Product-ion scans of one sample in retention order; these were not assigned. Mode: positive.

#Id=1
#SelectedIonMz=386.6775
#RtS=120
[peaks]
(110.071 100%)
(239.113 13%)
(221.103 12%)
(171.077 11%)
(324.130 10%)
(267.109 10%)
(352.197 9%)
(306.119 9%)
(166.098 9%)
(176.081 7%)
(129.066 7%)
(102.055 6%)
(189.087 5%)
(249.097 5%)
(193.108 5%)
(156.076 4%)
(153.066 4%)
(217.116 4%)
(129.102 3%)
(84.044 3%)
(155.082 3%)
(217.083 3%)
(211.118 3%)
(111.071 3%)
(194.092 3%)
(145.059 3%)
//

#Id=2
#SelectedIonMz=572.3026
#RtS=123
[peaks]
(216.098 100%)
(183.148 90%)
(357.212 83%)
(211.144 43%)
(147.076 41%)
(260.159 31%)
(313.150 28%)
(358.213 16%)
(130.049 16%)
(184.151 15%)
(398.238 14%)
(217.103 11%)
(426.231 11%)
(188.103 10%)
(129.066 8%)
(296.124 7%)
(181.061 6%)
(285.154 6%)
(268.128 6%)
(427.236 6%)
(212.147 6%)
(199.071 6%)
(314.151 5%)
(325.187 5%)
(171.075 5%)
(340.186 5%)
(172.072 5%)
(148.077 5%)
(572.303 5%)
(409.204 5%)
(129.101 4%)
(198.087 4%)
(284.158 4%)
(308.160 4%)
(381.208 4%)
(410.205 4%)
//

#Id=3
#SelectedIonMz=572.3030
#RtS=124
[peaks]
(183.149 100%)
(216.098 78%)
(357.213 63%)
(147.076 38%)
(211.143 36%)
(313.150 25%)
(260.160 23%)
(358.216 13%)
(130.049 12%)
(184.152 10%)
(217.100 10%)
(398.239 8%)
(129.065 8%)
(426.232 7%)
(188.103 7%)
(199.070 6%)
(296.124 6%)
(212.146 5%)
(181.058 5%)
(409.208 5%)
(171.076 5%)
(284.160 4%)
(268.128 4%)
(399.240 4%)
(325.183 4%)
(314.151 4%)
(339.202 4%)
(172.070 4%)
(308.161 3%)
(291.132 3%)
(86.096 3%)
(261.161 3%)
(285.157 3%)
//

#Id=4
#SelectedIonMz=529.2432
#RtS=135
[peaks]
(244.129 100%)
(155.081 27%)
(147.076 25%)
(127.086 21%)
(245.132 12%)
(227.103 7%)
(268.111 7%)
(130.049 4%)
(129.101 4%)
(375.170 4%)
//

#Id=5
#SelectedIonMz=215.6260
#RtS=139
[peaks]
(130.065 100%)
(159.091 41%)
(170.059 37%)
(118.064 27%)
(84.080 26%)
(115.053 24%)
(132.081 21%)
(146.060 20%)
(142.065 18%)
(188.069 17%)
(117.057 16%)
(144.080 16%)
(143.071 13%)
(131.069 11%)
(125.071 9%)
(85.083 8%)
(97.075 7%)
(103.053 7%)
(171.064 7%)
(133.082 6%)
(98.059 6%)
(110.071 6%)
(160.092 6%)
(209.129 5%)
(175.118 5%)
(169.075 5%)
(104.055 5%)
(119.068 4%)
(112.086 4%)
(157.082 3%)
(116.058 3%)
(154.075 3%)
(93.046 3%)
(147.065 3%)
//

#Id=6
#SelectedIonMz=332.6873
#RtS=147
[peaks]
(129.102 100%)
(120.080 56%)
(84.080 44%)
(240.134 21%)
(103.054 10%)
(195.112 9%)
(222.124 8%)
(121.084 6%)
(130.105 6%)
(166.086 6%)
(258.146 6%)
(294.180 6%)
(213.123 6%)
(139.087 5%)
(111.090 5%)
(186.127 4%)
(110.070 4%)
(101.107 4%)
(147.112 4%)
(277.155 4%)
(130.086 4%)
(205.097 4%)
(112.076 3%)
//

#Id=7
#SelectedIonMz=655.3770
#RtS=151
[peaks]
(240.134 100%)
(157.097 84%)
(169.098 75%)
(185.091 71%)
(339.203 60%)
(311.207 54%)
(655.376 46%)
(438.271 44%)
(524.270 42%)
(411.186 40%)
(569.293 39%)
(268.165 37%)
(227.103 36%)
(472.240 32%)
(218.114 25%)
(410.276 24%)
(509.308 23%)
(147.076 22%)
(141.102 21%)
(282.145 17%)
(199.107 17%)
(367.235 17%)
(241.138 14%)
(133.060 14%)
(439.272 13%)
(246.145 13%)
(312.207 12%)
(340.199 12%)
(570.296 12%)
(496.276 12%)
(383.192 11%)
(324.156 10%)
(187.107 10%)
(510.308 10%)
(158.099 10%)
(251.113 9%)
//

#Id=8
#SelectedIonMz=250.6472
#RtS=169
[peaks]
(132.081 100%)
(105.070 29%)
(201.138 19%)
(84.081 18%)
(133.083 16%)
(130.065 13%)
(120.081 12%)
(117.057 9%)
(103.053 9%)
(129.103 8%)
(229.133 7%)
(115.055 6%)
(110.080 5%)
(128.072 5%)
(127.086 5%)
(202.143 5%)
(115.067 4%)
(134.097 4%)
(104.056 3%)
(146.061 3%)
(130.085 3%)
(91.055 3%)
(98.096 3%)
//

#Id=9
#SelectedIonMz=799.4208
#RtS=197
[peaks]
(799.416 100%)
(554.283 57%)
(342.130 38%)
(455.213 36%)
(441.200 34%)
(526.287 34%)
(314.171 32%)
(667.365 24%)
(555.287 23%)
(211.147 21%)
(183.149 20%)
(197.128 18%)
(443.249 18%)
(169.134 18%)
(357.141 17%)
(230.113 17%)
(413.204 16%)
(227.103 14%)
(244.130 13%)
(527.290 13%)
(229.154 12%)
(553.263 11%)
(341.183 11%)
(312.154 10%)
(343.135 10%)
(344.147 10%)
(270.106 9%)
(456.217 9%)
(782.389 9%)
(639.371 9%)
(686.335 8%)
(246.145 8%)
(340.184 8%)
(459.257 8%)
(442.202 8%)
(668.369 8%)
//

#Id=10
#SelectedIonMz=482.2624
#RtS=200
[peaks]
(212.104 100%)
(327.167 36%)
(184.109 34%)
(213.088 33%)
(167.082 30%)
(196.061 29%)
(120.081 20%)
(230.114 18%)
(129.102 15%)
(116.070 15%)
(310.141 14%)
(195.076 13%)
(171.077 11%)
(240.134 9%)
(169.098 8%)
(125.072 7%)
(328.167 7%)
(249.124 6%)
(155.082 6%)
(128.106 6%)
(110.071 6%)
(141.102 5%)
(197.130 5%)
(197.064 5%)
(357.213 5%)
(185.093 4%)
(115.086 4%)
(199.182 4%)
(168.085 4%)
(183.151 4%)
(132.102 4%)
(215.140 4%)
(482.268 4%)
(84.082 4%)
(86.096 3%)
(121.082 3%)
//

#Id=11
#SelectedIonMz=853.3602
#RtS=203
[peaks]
(853.359 100%)
(472.206 46%)
(359.121 43%)
(217.083 37%)
(187.072 36%)
(688.278 29%)
(444.211 28%)
(559.237 22%)
(428.143 18%)
(670.270 17%)
(454.196 16%)
(244.094 16%)
(382.161 16%)
(189.088 15%)
(277.119 15%)
(341.111 15%)
(201.125 13%)
(302.100 12%)
(541.228 12%)
(446.153 12%)
(557.185 12%)
(373.173 11%)
(689.281 10%)
(473.208 10%)
(286.140 10%)
(427.185 9%)
(159.077 9%)
(445.210 9%)
(255.135 9%)
(835.348 9%)
(313.114 8%)
(495.244 8%)
(531.241 8%)
(183.113 8%)
(230.114 7%)
(355.163 7%)
//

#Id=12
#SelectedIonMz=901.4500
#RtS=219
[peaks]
(572.292 100%)
(342.130 81%)
(770.356 47%)
(901.450 46%)
(441.198 38%)
(573.294 29%)
(227.103 25%)
(671.288 17%)
(413.203 16%)
(771.359 15%)
(217.082 14%)
(330.165 12%)
(343.133 12%)
(657.270 11%)
(554.281 10%)
(685.375 10%)
(442.200 9%)
(752.344 9%)
(742.361 8%)
(455.214 8%)
(199.108 7%)
(556.260 6%)
(427.219 6%)
(653.275 5%)
(574.297 5%)
(215.102 5%)
(354.165 5%)
(672.289 5%)
(686.377 5%)
(414.203 5%)
(621.248 5%)
(753.346 4%)
(658.275 4%)
(359.156 4%)
(526.284 4%)
(772.359 4%)
//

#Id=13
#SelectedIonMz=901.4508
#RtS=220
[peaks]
(572.292 100%)
(342.130 97%)
(441.198 44%)
(901.451 41%)
(770.356 37%)
(227.103 28%)
(573.295 28%)
(413.203 23%)
(671.287 18%)
(771.359 17%)
(217.082 16%)
(343.133 14%)
(554.281 12%)
(330.166 12%)
(685.375 11%)
(199.108 10%)
(657.273 10%)
(442.201 10%)
(742.361 10%)
(455.213 9%)
(752.343 9%)
(556.260 7%)
(215.103 6%)
(414.206 6%)
(427.218 6%)
(86.096 5%)
(354.166 5%)
(574.298 5%)
(653.277 5%)
(672.291 5%)
(686.380 4%)
(187.108 4%)
(639.262 4%)
(340.185 4%)
(344.141 4%)
(772.359 4%)
//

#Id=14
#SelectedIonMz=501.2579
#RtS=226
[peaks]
(229.097 100%)
(184.075 58%)
(230.112 31%)
(183.091 24%)
(155.081 17%)
(183.149 11%)
(337.222 10%)
(213.087 10%)
(130.064 9%)
(188.070 9%)
(233.128 7%)
(261.123 7%)
(185.080 7%)
(136.075 7%)
(120.080 7%)
(156.081 5%)
(245.128 5%)
(217.133 5%)
(231.115 5%)
(199.106 5%)
(252.134 5%)
(204.137 4%)
(133.060 4%)
(365.218 4%)
(301.191 4%)
(257.091 4%)
(240.170 4%)
(283.143 3%)
(146.060 3%)
//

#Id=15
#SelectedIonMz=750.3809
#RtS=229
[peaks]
(263.139 100%)
(750.380 99%)
(488.250 88%)
(375.166 78%)
(211.145 56%)
(136.075 39%)
(183.150 34%)
(261.122 34%)
(374.205 30%)
(233.129 29%)
(343.128 26%)
(489.253 23%)
(443.230 23%)
(377.181 22%)
(376.168 21%)
(326.206 21%)
(264.141 18%)
(212.103 18%)
(471.222 17%)
(637.297 17%)
(460.258 15%)
(229.155 15%)
(212.147 14%)
(356.193 13%)
(360.157 12%)
(244.165 11%)
(120.079 11%)
(301.117 11%)
(244.128 11%)
(748.345 11%)
(747.337 10%)
(230.111 9%)
(427.255 9%)
(278.113 9%)
(184.151 9%)
(620.275 9%)
//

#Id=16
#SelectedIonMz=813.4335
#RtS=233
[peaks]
(569.256 100%)
(456.172 98%)
(682.340 62%)
(813.437 59%)
(212.102 45%)
(811.486 45%)
(211.142 41%)
(342.129 40%)
(439.146 31%)
(341.144 30%)
(552.229 30%)
(195.077 29%)
(541.259 27%)
(360.190 24%)
(570.258 23%)
(683.340 21%)
(324.117 21%)
(654.341 20%)
(324.226 19%)
(455.214 19%)
(457.176 19%)
(184.108 18%)
(183.147 15%)
(422.119 13%)
(699.391 13%)
(227.103 13%)
(229.155 12%)
(245.185 12%)
(524.233 12%)
(438.158 12%)
(227.174 12%)
(323.133 12%)
(542.262 11%)
(326.207 11%)
(540.298 11%)
(427.220 11%)
//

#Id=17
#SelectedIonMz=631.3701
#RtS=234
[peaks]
(211.144 100%)
(310.213 79%)
(197.128 56%)
(183.149 49%)
(169.133 43%)
(420.225 31%)
(217.133 26%)
(275.139 21%)
(247.143 21%)
(311.214 21%)
(245.128 18%)
(395.300 17%)
(423.294 16%)
(229.154 16%)
(360.188 15%)
(212.147 15%)
(227.101 14%)
(516.294 13%)
(328.221 12%)
(219.149 11%)
(155.080 11%)
(420.725 10%)
(324.156 10%)
(371.695 10%)
(247.110 9%)
(576.309 9%)
(245.095 9%)
(424.296 9%)
(282.216 8%)
(372.193 8%)
(120.081 8%)
(110.072 7%)
(148.077 7%)
(479.257 7%)
(195.111 7%)
(361.193 7%)
//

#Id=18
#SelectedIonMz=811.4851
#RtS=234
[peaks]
(811.479 100%)
(263.139 69%)
(211.144 51%)
(549.337 36%)
(339.201 34%)
(324.228 34%)
(226.118 27%)
(436.254 26%)
(183.148 25%)
(360.190 22%)
(566.355 18%)
(521.344 18%)
(456.172 14%)
(453.269 14%)
(550.340 12%)
(569.258 12%)
(694.406 12%)
(437.312 11%)
(326.206 11%)
(246.146 11%)
(473.273 11%)
(325.229 11%)
(264.141 10%)
(229.117 9%)
(371.192 9%)
(452.289 8%)
(567.358 8%)
(698.396 8%)
(424.290 8%)
(409.315 8%)
(581.329 8%)
(321.193 7%)
(682.334 7%)
(340.202 7%)
(101.069 7%)
(699.396 7%)
//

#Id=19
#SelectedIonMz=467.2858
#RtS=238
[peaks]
(169.133 100%)
(197.128 36%)
(253.154 32%)
(116.070 21%)
(215.140 16%)
(229.154 13%)
(170.138 11%)
(128.106 9%)
(312.190 7%)
(254.156 6%)
(183.148 6%)
(210.101 6%)
(136.074 6%)
(120.080 5%)
(156.101 5%)
(245.125 5%)
(198.129 4%)
(84.043 4%)
(129.103 4%)
(227.104 4%)
(314.133 4%)
(199.109 4%)
(212.106 4%)
(169.098 4%)
(226.156 4%)
(156.073 4%)
(139.088 4%)
(212.126 4%)
(110.071 4%)
(310.117 3%)
(84.080 3%)
(368.162 3%)
(91.056 3%)
//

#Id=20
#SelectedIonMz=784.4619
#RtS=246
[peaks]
(211.144 100%)
(324.227 75%)
(538.359 71%)
(784.461 66%)
(183.150 54%)
(247.111 50%)
(425.275 32%)
(407.264 30%)
(437.311 25%)
(539.361 25%)
(348.158 20%)
(778.425 20%)
(431.190 20%)
(520.346 18%)
(741.448 17%)
(223.107 16%)
(326.170 14%)
(409.317 13%)
(459.184 13%)
(136.075 13%)
(416.284 12%)
(215.139 12%)
(310.212 11%)
(227.103 11%)
(303.203 10%)
(521.351 10%)
(325.231 9%)
(229.155 9%)
(778.927 9%)
(312.192 9%)
(326.207 8%)
(212.147 8%)
(209.091 8%)
(381.250 8%)
(184.152 8%)
(413.182 7%)
//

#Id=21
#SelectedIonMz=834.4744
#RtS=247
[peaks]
(344.197 100%)
(392.217 97%)
(443.265 90%)
(834.475 83%)
(245.129 63%)
(211.144 62%)
(183.149 57%)
(296.196 42%)
(415.269 39%)
(197.128 32%)
(444.268 25%)
(217.133 22%)
(393.220 22%)
(345.200 19%)
(491.285 17%)
(169.133 15%)
(295.165 12%)
(416.273 11%)
(653.400 10%)
(246.132 8%)
(120.079 8%)
(212.147 7%)
(297.199 7%)
(326.189 7%)
(184.152 6%)
(540.316 6%)
(492.288 6%)
(445.269 5%)
(346.204 4%)
(394.222 4%)
(654.400 4%)
(316.202 4%)
(198.130 4%)
(310.211 3%)
(268.202 3%)
(229.154 3%)
//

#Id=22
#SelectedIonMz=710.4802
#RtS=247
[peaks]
(211.144 100%)
(710.480 87%)
(183.149 39%)
(324.228 37%)
(480.317 36%)
(310.212 32%)
(367.233 23%)
(423.295 22%)
(593.401 19%)
(597.394 17%)
(395.301 17%)
(270.180 13%)
(481.318 12%)
(565.406 11%)
(452.323 11%)
(86.096 9%)
(212.147 9%)
(368.236 7%)
(387.259 7%)
(594.404 7%)
(424.298 7%)
(325.230 6%)
(311.216 6%)
(184.152 6%)
(598.399 6%)
(171.113 5%)
(396.303 5%)
(231.169 5%)
(453.323 5%)
(268.164 4%)
(355.268 4%)
(381.246 4%)
(213.158 4%)
(185.165 3%)
(566.409 3%)
(242.186 3%)
//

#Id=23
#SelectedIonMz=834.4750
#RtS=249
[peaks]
(392.217 100%)
(443.265 96%)
(344.196 90%)
(834.474 79%)
(245.129 68%)
(211.144 64%)
(183.149 51%)
(415.269 48%)
(197.128 38%)
(296.196 38%)
(345.199 28%)
(393.222 26%)
(217.133 20%)
(444.268 19%)
(169.133 17%)
(491.285 16%)
(326.204 15%)
(416.273 14%)
(246.133 12%)
(295.165 9%)
(212.148 8%)
(653.401 8%)
(297.200 7%)
(184.152 6%)
(492.288 6%)
(120.080 6%)
(229.153 6%)
(198.131 5%)
(540.316 5%)
(445.267 4%)
(268.201 4%)
(182.081 4%)
(310.212 4%)
(316.200 4%)
(86.096 4%)
(346.202 4%)
//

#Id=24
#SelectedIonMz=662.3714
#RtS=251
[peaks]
(245.113 100%)
(397.244 21%)
(496.312 21%)
(583.322 21%)
(298.175 20%)
(342.181 12%)
(455.264 12%)
(246.117 11%)
(197.126 10%)
(199.107 8%)
(296.195 7%)
(355.160 7%)
(120.079 7%)
(217.132 7%)
(584.326 6%)
(497.312 6%)
(297.189 6%)
(398.248 6%)
(555.329 6%)
(181.097 6%)
(86.096 6%)
(169.132 5%)
(148.060 5%)
(229.155 5%)
(456.268 5%)
(326.207 5%)
(427.270 4%)
(230.113 4%)
(171.112 4%)
(199.141 4%)
(345.712 4%)
(242.148 4%)
(472.289 4%)
(478.300 4%)
(593.361 4%)
(299.179 4%)
//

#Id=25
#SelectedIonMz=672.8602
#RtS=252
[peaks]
(473.274 100%)
(229.153 70%)
(312.190 58%)
(326.207 57%)
(245.114 52%)
(197.127 52%)
(199.107 49%)
(183.150 44%)
(211.145 43%)
(171.114 40%)
(169.131 38%)
(298.176 34%)
(296.197 32%)
(217.132 32%)
(474.279 32%)
(376.220 30%)
(425.276 30%)
(120.081 27%)
(360.190 26%)
(397.246 24%)
(496.309 23%)
(398.251 22%)
(426.273 22%)
(538.359 21%)
(195.113 21%)
(263.137 21%)
(159.088 20%)
(255.140 19%)
(669.451 18%)
(339.201 17%)
(199.178 17%)
(407.269 17%)
(205.091 16%)
(313.192 16%)
(310.211 16%)
(200.105 15%)
//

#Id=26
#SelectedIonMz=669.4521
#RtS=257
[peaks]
(312.190 100%)
(473.274 100%)
(425.274 68%)
(199.107 49%)
(538.356 38%)
(211.143 38%)
(183.149 36%)
(669.451 32%)
(324.228 32%)
(455.210 32%)
(622.026 32%)
(294.179 31%)
(474.278 29%)
(229.154 28%)
(376.223 25%)
(171.112 25%)
(426.275 23%)
(313.193 22%)
(199.180 18%)
(213.085 17%)
(397.278 17%)
(215.138 16%)
(86.096 15%)
(197.127 14%)
(539.356 14%)
(568.290 14%)
(326.205 14%)
(245.126 13%)
(407.262 13%)
(298.175 12%)
(245.183 12%)
(360.193 12%)
(116.068 12%)
(540.301 11%)
(200.109 11%)
(217.135 11%)
//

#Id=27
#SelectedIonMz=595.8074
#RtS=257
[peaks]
(120.080 100%)
(147.076 68%)
(130.050 67%)
(211.142 58%)
(326.170 51%)
(423.221 51%)
(183.149 39%)
(360.189 35%)
(263.137 31%)
(294.144 31%)
(195.111 30%)
(116.068 27%)
(570.287 27%)
(308.196 27%)
(229.154 25%)
(86.095 22%)
(465.170 20%)
(473.237 19%)
(244.129 19%)
(230.112 19%)
(229.118 18%)
(136.074 18%)
(169.134 18%)
(235.109 17%)
(263.102 17%)
(314.184 17%)
(386.172 16%)
(137.079 15%)
(424.226 15%)
(187.109 14%)
(211.106 14%)
(409.170 14%)
(230.162 13%)
(236.112 13%)
(594.279 13%)
(331.169 13%)
//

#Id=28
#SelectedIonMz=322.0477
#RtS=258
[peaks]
(278.021 100%)
(308.031 95%)
(260.011 93%)
(290.021 77%)
(245.996 41%)
(322.046 38%)
(179.116 31%)
(230.001 17%)
(248.012 17%)
(227.986 16%)
(215.034 14%)
(207.113 14%)
(309.034 10%)
(260.994 10%)
(201.018 8%)
(197.974 8%)
(137.071 7%)
(167.013 7%)
(233.046 6%)
(186.008 6%)
(151.122 6%)
(178.073 5%)
(213.017 5%)
(153.981 5%)
(216.018 5%)
(291.027 5%)
(151.084 5%)
(127.012 4%)
(130.065 4%)
(107.048 4%)
(167.118 4%)
(246.998 3%)
(278.065 3%)
(279.025 3%)
(123.090 3%)
(183.008 3%)
//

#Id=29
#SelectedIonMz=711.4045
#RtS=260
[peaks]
(344.180 100%)
(227.103 52%)
(199.108 43%)
(397.243 34%)
(496.311 34%)
(298.177 33%)
(583.322 29%)
(345.182 27%)
(229.118 27%)
(197.129 15%)
(455.264 14%)
(342.180 13%)
(245.126 13%)
(584.328 13%)
(297.190 13%)
(296.197 12%)
(229.154 12%)
(326.206 11%)
(497.309 11%)
(326.168 10%)
(120.080 10%)
(247.129 9%)
(217.134 9%)
(398.246 9%)
(183.110 9%)
(343.181 9%)
(555.327 9%)
(472.289 8%)
(593.368 8%)
(478.300 8%)
(454.229 8%)
(355.162 8%)
(171.111 8%)
(486.271 7%)
(369.247 7%)
(427.267 7%)
//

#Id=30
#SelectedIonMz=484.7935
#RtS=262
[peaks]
(397.244 100%)
(298.176 87%)
(199.107 48%)
(296.197 41%)
(197.128 39%)
(171.113 32%)
(120.080 32%)
(398.245 27%)
(169.132 25%)
(280.166 21%)
(369.250 21%)
(395.264 21%)
(217.134 19%)
(299.178 16%)
(473.272 15%)
(468.316 14%)
(279.168 14%)
(132.100 12%)
(200.111 12%)
(126.053 10%)
(171.148 10%)
(478.303 10%)
(297.194 10%)
(185.131 10%)
(379.232 9%)
(367.271 8%)
(209.092 8%)
(198.129 8%)
(195.109 7%)
(342.181 7%)
(396.266 7%)
(466.299 7%)
(86.096 6%)
(170.060 6%)
(181.098 6%)
(199.138 6%)
//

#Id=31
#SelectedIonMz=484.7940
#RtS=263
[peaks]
(397.244 100%)
(298.176 89%)
(120.079 66%)
(199.108 65%)
(197.129 60%)
(296.196 56%)
(169.133 34%)
(171.112 32%)
(398.247 29%)
(217.133 27%)
(132.101 27%)
(280.165 26%)
(299.180 25%)
(367.267 23%)
(86.095 21%)
(369.248 19%)
(116.068 19%)
(395.265 18%)
(478.301 18%)
(279.171 17%)
(171.148 16%)
(126.054 16%)
(181.098 16%)
(245.125 15%)
(482.267 15%)
(473.273 13%)
(209.091 13%)
(199.142 13%)
(198.129 13%)
(379.234 12%)
(468.321 12%)
(479.310 11%)
(370.244 11%)
(201.123 10%)
(129.102 9%)
(236.141 9%)
//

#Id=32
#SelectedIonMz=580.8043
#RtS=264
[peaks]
(136.075 100%)
(183.149 23%)
(211.143 22%)
(245.128 20%)
(197.128 19%)
(344.195 18%)
(217.132 16%)
(165.054 15%)
(182.080 14%)
(137.078 13%)
(443.264 13%)
(374.206 12%)
(296.195 12%)
(169.134 11%)
(299.139 9%)
(345.143 9%)
(119.048 9%)
(415.270 9%)
(246.130 6%)
(345.201 4%)
(120.079 4%)
(311.137 4%)
(263.139 4%)
(512.328 4%)
(116.070 4%)
(231.122 4%)
(310.210 3%)
(218.136 3%)
(360.193 3%)
(561.307 3%)
(123.042 3%)
(366.201 3%)
(444.265 3%)
(247.144 3%)
(335.176 3%)
(110.072 3%)
//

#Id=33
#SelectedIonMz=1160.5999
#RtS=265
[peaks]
(1160.598 100%)
(718.343 65%)
(344.196 50%)
(443.265 42%)
(374.207 37%)
(719.346 32%)
(296.195 26%)
(211.144 26%)
(197.128 21%)
(245.128 20%)
(653.399 20%)
(816.463 19%)
(537.269 17%)
(415.269 16%)
(508.203 15%)
(183.149 15%)
(327.132 14%)
(169.133 13%)
(345.201 12%)
(979.531 11%)
(980.528 11%)
(444.269 11%)
(375.210 10%)
(299.138 9%)
(217.133 9%)
(345.146 8%)
(817.458 7%)
(509.273 7%)
(720.348 7%)
(817.412 7%)
(654.398 7%)
(310.211 6%)
(136.073 6%)
(416.272 6%)
(212.148 6%)
(473.277 6%)
//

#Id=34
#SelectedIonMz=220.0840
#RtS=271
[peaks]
(146.060 100%)
(128.048 56%)
(147.061 15%)
(129.050 7%)
(118.063 7%)
(136.100 6%)
(91.054 6%)
(130.065 5%)
(145.073 5%)
(104.047 4%)
(103.056 4%)
(117.056 4%)
(174.051 3%)
//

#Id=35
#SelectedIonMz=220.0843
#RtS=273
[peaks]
(146.060 100%)
(128.049 47%)
(147.064 11%)
(118.065 10%)
(129.052 9%)
(158.058 6%)
(130.064 5%)
(136.102 3%)
(156.042 3%)
(101.040 3%)
(117.058 3%)
//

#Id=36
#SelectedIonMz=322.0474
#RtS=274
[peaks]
(308.031 100%)
(290.021 82%)
(278.021 75%)
(260.011 74%)
(322.049 45%)
(245.995 30%)
(227.984 25%)
(248.011 17%)
(215.034 15%)
(309.032 14%)
(229.999 14%)
(186.006 11%)
(201.017 6%)
(197.975 5%)
(153.981 5%)
(167.013 4%)
(216.037 4%)
(216.014 4%)
(183.005 4%)
(130.068 4%)
(310.034 4%)
(291.022 3%)
(260.997 3%)
(213.018 3%)
(277.951 3%)
//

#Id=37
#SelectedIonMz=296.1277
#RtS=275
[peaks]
(130.065 100%)
(147.056 26%)
(131.068 14%)
(103.054 8%)
(118.062 7%)
(144.043 5%)
(115.050 4%)
(171.117 4%)
(95.090 4%)
(149.055 4%)
(251.108 4%)
(277.098 4%)
(107.045 3%)
(219.108 3%)
(150.135 3%)
(86.094 3%)
(109.122 3%)
(122.044 3%)
(112.084 3%)
(294.118 3%)
(128.052 3%)
//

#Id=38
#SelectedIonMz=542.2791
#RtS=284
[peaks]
(155.082 100%)
(217.134 79%)
(136.075 75%)
(183.149 75%)
(284.158 70%)
(120.080 58%)
(229.153 56%)
(312.155 55%)
(233.137 54%)
(213.086 50%)
(187.106 43%)
(337.221 41%)
(245.127 38%)
(475.216 35%)
(127.083 34%)
(476.215 32%)
(116.070 32%)
(252.135 30%)
(167.087 28%)
(365.214 26%)
(447.221 25%)
(227.118 24%)
(121.083 24%)
(261.128 24%)
(172.093 23%)
(313.149 22%)
(540.263 21%)
(240.172 21%)
(390.192 21%)
(86.094 20%)
(195.112 20%)
(539.269 20%)
(166.088 19%)
(156.084 19%)
(358.182 19%)
(466.233 19%)
//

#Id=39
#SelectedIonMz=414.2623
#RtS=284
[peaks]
(225.091 100%)
(267.101 74%)
(323.163 57%)
(281.152 52%)
(221.094 49%)
(233.189 32%)
(341.175 31%)
(223.112 21%)
(324.164 16%)
(226.096 15%)
(268.102 15%)
(129.102 14%)
(197.101 11%)
(295.167 11%)
(130.046 11%)
(86.096 10%)
(249.089 10%)
(222.100 10%)
(285.114 10%)
(282.156 9%)
(414.267 9%)
(207.079 9%)
(148.060 9%)
(211.072 9%)
(239.102 9%)
(263.132 8%)
(183.151 8%)
(322.171 8%)
(269.153 8%)
(101.062 8%)
(247.083 8%)
(257.152 8%)
(379.217 8%)
(110.068 7%)
(128.018 7%)
(165.074 7%)
//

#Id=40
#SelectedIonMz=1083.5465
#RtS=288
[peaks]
(1083.549 100%)
(365.216 29%)
(326.210 24%)
(839.440 19%)
(126.053 17%)
(473.274 16%)
(136.082 15%)
(86.096 14%)
(408.192 14%)
(475.210 14%)
(702.319 14%)
(577.305 13%)
(677.358 13%)
(187.105 13%)
(609.336 13%)
(409.203 12%)
(1055.573 12%)
(183.154 12%)
(165.109 12%)
(453.232 12%)
(557.652 11%)
(1001.702 11%)
(1065.551 11%)
(130.089 11%)
(484.169 11%)
(620.344 11%)
(730.946 11%)
(1064.045 11%)
(195.084 11%)
(266.141 11%)
(224.148 11%)
(245.128 11%)
(171.078 11%)
(626.220 10%)
(1025.706 10%)
(184.141 10%)
//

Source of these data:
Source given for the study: environmental samples
MS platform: maXis
Preparation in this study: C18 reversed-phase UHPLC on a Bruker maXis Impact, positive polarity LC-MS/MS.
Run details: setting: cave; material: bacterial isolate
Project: Cave Bacteria Metabolic Profiling
